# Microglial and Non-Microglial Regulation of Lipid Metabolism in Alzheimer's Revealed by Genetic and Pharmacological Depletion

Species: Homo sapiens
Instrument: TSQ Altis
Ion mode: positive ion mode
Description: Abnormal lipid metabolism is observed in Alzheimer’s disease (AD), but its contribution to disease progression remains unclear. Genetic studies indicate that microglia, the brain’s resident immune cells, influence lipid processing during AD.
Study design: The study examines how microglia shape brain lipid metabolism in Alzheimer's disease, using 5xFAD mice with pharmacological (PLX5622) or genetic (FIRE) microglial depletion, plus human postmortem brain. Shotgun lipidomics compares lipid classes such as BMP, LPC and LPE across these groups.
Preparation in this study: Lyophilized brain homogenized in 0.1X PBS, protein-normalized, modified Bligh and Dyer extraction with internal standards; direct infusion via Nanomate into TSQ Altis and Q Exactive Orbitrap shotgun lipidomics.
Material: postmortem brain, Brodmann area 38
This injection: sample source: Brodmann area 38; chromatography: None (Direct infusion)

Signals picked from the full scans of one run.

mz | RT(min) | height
407.4 | 0.88 | 1.9e4
583.2 | 0.90 | 1.0e5
459.2 | 0.90 | 1.0e5
292.2 | 0.90 | 1.0e5
458.2 | 0.90 | 1.0e5
473.2 | 0.90 | 8.5e4
287.1 | 0.90 | 8.2e4
506.3 | 0.90 | 7.6e4
278.1 | 0.90 | 7.4e4
498.1 | 0.90 | 7.2e4
512.9 | 0.90 | 6.9e4
499.2 | 0.90 | 6.7e4
465.3 | 0.90 | 6.6e4
515.1 | 0.90 | 6.5e4
460.2 | 0.90 | 6.4e4
513.6 | 0.90 | 6.1e4
501.3 | 0.90 | 5.8e4
397.1 | 0.90 | 5.4e4
316.1 | 0.90 | 5.4e4
288.1 | 0.90 | 5.2e4
478.3 | 0.90 | 5.1e4
395.8 | 0.90 | 4.7e4
482.3 | 0.90 | 3.9e4
455.8 | 0.90 | 3.7e4
484.3 | 0.90 | 3.5e4
483.1 | 0.90 | 3.4e4
476.3 | 0.90 | 3.3e4
480.2 | 0.90 | 3.1e4
489.0 | 0.90 | 2.8e4
395.0 | 0.90 | 2.8e4
494.7 | 0.90 | 2.7e4
487.2 | 0.90 | 2.3e4
468.6 | 0.90 | 5.7e3
420.2 | 0.91 | 9.2e4
418.1 | 0.91 | 9.1e4
427.3 | 0.91 | 9.0e4
422.3 | 0.91 | 8.8e4
428.1 | 0.91 | 8.7e4
505.3 | 0.91 | 7.9e4
512.2 | 0.91 | 7.5e4
